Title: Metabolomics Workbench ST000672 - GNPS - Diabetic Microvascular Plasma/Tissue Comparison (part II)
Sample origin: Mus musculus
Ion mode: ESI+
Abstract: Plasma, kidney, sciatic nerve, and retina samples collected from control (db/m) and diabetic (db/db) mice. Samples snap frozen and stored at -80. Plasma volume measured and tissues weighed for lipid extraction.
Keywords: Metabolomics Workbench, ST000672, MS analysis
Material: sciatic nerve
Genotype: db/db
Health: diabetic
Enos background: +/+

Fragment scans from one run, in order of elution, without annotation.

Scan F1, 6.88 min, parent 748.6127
{"ions": [[551.501,100],[313.274,86],[184.073,79],[607.547,33],[569.511,29],[605.539,9],[606.543,7],[746.189,4],[385.273,4],[731.567,3],[341.303,3],[705.481,3],[285.241,2],[731.615,2]]}

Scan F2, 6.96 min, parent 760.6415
{"ions": [[184.073,100],[758.158,18],[125.000,12],[496.337,7],[184.857,6],[184.962,6],[185.068,6],[185.168,5],[86.098,5],[504.342,3],[577.515,3],[166.062,3],[478.327,2]]}

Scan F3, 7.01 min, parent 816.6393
{"ions": [[816.643,100],[631.562,29],[184.073,18],[799.651,8],[781.635,6],[758.578,6],[636.586,3],[756.478,2],[637.603,2],[659.600,2],[619.581,2],[654.601,1],[810.595,1],[675.539,1],[339.292,1],[814.071,1],[185.076,1],[758.537,1],[757.508,1],[798.637,1],[588.536,1],[729.581,1],[637.584,1],[813.961,1],[798.674,1],[619.598,1],[773.507,1],[729.560,1]]}

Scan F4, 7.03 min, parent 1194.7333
{"ions": [[1183.381,100],[1183.716,72],[1120.357,27],[1120.691,24],[1189.054,17],[1194.731,12],[1189.389,10],[1177.707,8],[1173.257,7],[289.151,6],[1087.336,6],[1178.036,5],[1050.185,4],[1139.368,4],[937.107,4],[1123.725,4],[1087.672,4],[1173.754,4],[1139.700,4],[993.645,4],[614.328,3],[588.312,3],[887.571,3],[803.401,2],[1177.384,2],[1014.560,2],[1161.633,2],[402.231,2]]}

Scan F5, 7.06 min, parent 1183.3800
{"ions": [[1183.380,100],[1120.356,24],[1120.688,20],[1177.703,11],[1050.186,7],[993.644,6],[1087.333,5],[937.103,5],[1178.051,5],[289.149,5],[1087.654,4],[1050.668,4],[1123.722,4],[1161.629,4],[1173.765,4],[887.570,4],[1173.245,4],[614.328,4],[937.613,3],[1139.698,3],[588.318,3],[1113.637,3],[902.478,3],[1173.277,2],[1124.227,2],[713.402,2],[803.404,2],[994.147,2]]}

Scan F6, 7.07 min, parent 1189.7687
{"ions": [[1184.048,100],[1184.384,43],[1121.024,36],[1121.363,14],[1178.373,11],[1183.716,8],[1088.001,7],[1174.255,6],[1120.688,6],[1140.031,5],[289.150,5],[1124.724,4],[994.151,4],[937.608,4],[1124.221,4],[1178.706,3],[1051.184,3],[1178.029,3],[803.394,3],[938.111,3],[1050.687,3],[614.326,3],[1140.371,2],[1173.753,2],[588.313,2],[993.642,2],[888.066,2],[1088.348,2]]}

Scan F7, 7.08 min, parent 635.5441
{"ions": [[635.542,100],[618.506,33],[534.530,22],[600.499,21],[338.273,16],[618.548,13],[337.271,12],[307.304,7],[264.265,2],[335.252,1],[81.072,1],[534.559,1],[133.105,1],[516.504,1],[129.070,1]]}

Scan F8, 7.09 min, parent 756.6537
{"ions": [[576.566,100],[738.622,74],[594.577,64],[264.269,40],[265.272,17],[575.556,14],[184.073,11],[558.559,11],[578.579,8],[574.553,7],[593.569,6],[266.276,6],[564.557,6],[615.539,5],[282.278,5],[252.269,4],[577.576,3],[253.272,2],[587.534,2],[592.557,2],[560.578,2]]}

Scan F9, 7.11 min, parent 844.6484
{"ions": [[659.594,100],[786.595,47],[184.072,8]]}

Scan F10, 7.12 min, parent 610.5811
{"ions": [[592.566,100],[610.582,60],[264.269,43],[574.556,29],[575.492,23],[562.555,10],[252.268,8],[338.275,7],[593.503,6],[59.063,6],[282.278,6],[312.262,5],[339.279,5],[313.264,5],[311.257,4],[328.321,3],[337.273,3]]}

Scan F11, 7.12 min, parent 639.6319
{"ions": [[639.637,100],[88.113,43],[534.527,19],[552.529,9],[264.270,7],[516.513,5],[621.611,4],[282.275,2],[264.297,1],[603.568,1],[261.129,1],[604.518,1]]}

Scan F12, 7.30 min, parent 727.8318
{"ions": [[339.288,100],[390.275,68],[587.536,66],[444.287,22],[462.296,19],[710.541,14],[340.291,13],[337.272,8],[388.260,7],[389.264,7],[586.520,7],[726.215,6],[305.282,5],[464.311,5],[292.294,4],[569.527,3],[287.267,3],[265.253,3],[308.294,2]]}

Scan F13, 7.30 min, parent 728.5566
{"ions": [[390.273,100],[339.287,90],[587.534,77],[728.552,52],[462.295,23],[710.544,16],[292.299,11],[305.283,10],[337.272,10],[464.311,8],[265.252,8],[308.294,5],[392.291,5],[726.232,5],[247.241,4],[135.117,4],[569.525,4],[446.300,3],[121.101,3],[287.272,3],[338.214,3],[310.309,2],[149.132,2]]}

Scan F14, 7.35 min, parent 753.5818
{"ions": [[362.276,100],[361.272,91],[392.292,70],[612.540,65],[393.295,62],[735.552,10],[485.286,10],[484.280,8],[294.315,6],[203.179,5],[307.300,5],[295.318,4],[611.533,4],[308.302,4],[269.225,3],[204.183,3],[466.330,3],[270.230,3],[467.330,3]]}

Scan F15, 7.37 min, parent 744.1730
{"ions": [[603.533,100],[184.071,42],[589.565,7],[589.530,5],[629.536,3],[727.510,3],[742.219,2],[602.559,2]]}

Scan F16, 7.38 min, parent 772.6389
{"ions": [[184.073,100],[631.564,91],[754.615,5],[770.165,3],[185.073,2],[124.999,2]]}

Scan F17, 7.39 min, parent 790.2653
{"ions": [[184.073,100],[185.076,30],[186.077,9],[125.000,5],[788.099,5],[605.543,3]]}

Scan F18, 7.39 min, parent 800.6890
{"ions": [[638.604,100],[620.594,78],[782.643,29],[602.583,12],[184.073,9],[264.269,4]]}

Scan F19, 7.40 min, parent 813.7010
{"ions": [[184.073,100],[795.651,44],[185.076,29],[633.597,11],[186.077,11],[615.587,10],[811.073,4],[264.268,3],[124.999,3],[265.271,2],[632.595,2]]}

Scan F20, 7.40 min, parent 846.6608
{"ions": [[661.609,100],[788.612,46],[184.072,5]]}

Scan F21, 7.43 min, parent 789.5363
{"ions": [[184.073,100],[185.075,38],[787.099,20],[125.000,9],[184.961,4],[525.372,4],[86.098,3],[524.370,3],[606.549,3]]}

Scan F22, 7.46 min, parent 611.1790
{"ions": [[576.504,100],[611.185,27],[339.290,24],[575.499,23],[313.274,21],[311.258,21],[340.292,18],[312.261,18],[337.274,15],[314.275,14],[338.277,13],[594.515,11],[356.073,6],[355.069,4],[264.268,2],[266.999,2],[578.129,2]]}

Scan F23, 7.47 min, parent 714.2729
{"ions": [[599.491,100],[339.282,53],[573.512,41],[325.270,37],[339.318,31],[599.511,31],[573.472,31],[393.242,25],[376.261,25],[287.238,17],[185.087,10],[390.284,10],[184.079,7]]}

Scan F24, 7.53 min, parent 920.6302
{"ions": [[735.620,100],[920.633,90],[789.614,40],[822.714,18],[788.615,7],[184.074,5],[862.620,4],[660.667,3],[642.653,2],[840.718,2]]}

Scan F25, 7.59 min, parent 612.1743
{"ions": [[577.509,100],[576.505,54],[314.277,33],[338.276,30],[313.273,25],[339.279,18],[337.275,17],[315.282,12],[357.071,6],[595.510,5],[356.075,5],[575.503,4],[355.075,4],[264.243,3],[340.301,3],[311.265,3],[341.295,3],[263.240,3],[312.266,3],[268.995,3],[221.086,2],[594.532,2],[575.677,2]]}

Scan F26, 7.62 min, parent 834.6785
{"ions": [[816.665,100],[654.620,54],[184.075,38],[776.608,14],[264.266,14],[775.577,10],[636.608,9],[651.588,8],[262.249,7],[649.603,5],[636.588,5],[747.606,5],[672.617,4],[649.485,4],[831.945,3],[776.574,3],[774.576,3]]}

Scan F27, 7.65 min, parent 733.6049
{"ions": [[340.292,100],[341.295,96],[592.563,70],[394.296,52],[393.293,50],[339.288,49],[342.298,42],[184.073,28],[392.292,24],[395.301,22],[590.555,14],[591.560,11],[715.570,9],[464.303,7],[308.302,5],[463.301,5],[309.305,5],[295.321,5],[468.334,4],[465.308,4],[296.321,4],[307.299,4],[185.076,3],[294.317,3]]}

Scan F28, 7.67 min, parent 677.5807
{"ions": [[677.571,100],[660.515,19],[59.062,14],[380.293,13],[379.277,10],[572.461,5],[261.225,4],[382.302,3],[161.130,3],[600.508,3],[59.079,3],[381.299,2],[263.228,1]]}

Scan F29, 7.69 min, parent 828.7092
{"ions": [[810.667,100],[648.616,31],[630.606,27],[647.613,10],[629.602,9],[264.268,8],[265.272,7],[666.631,6],[618.605,5],[646.609,5],[628.599,4],[768.514,4],[632.621,3],[809.665,2],[266.275,2]]}

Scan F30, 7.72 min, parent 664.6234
{"ions": [[646.608,100],[664.625,26],[628.600,24],[264.268,24],[616.602,9],[252.269,7],[552.331,5],[282.275,3],[608.393,3],[551.324,3]]}
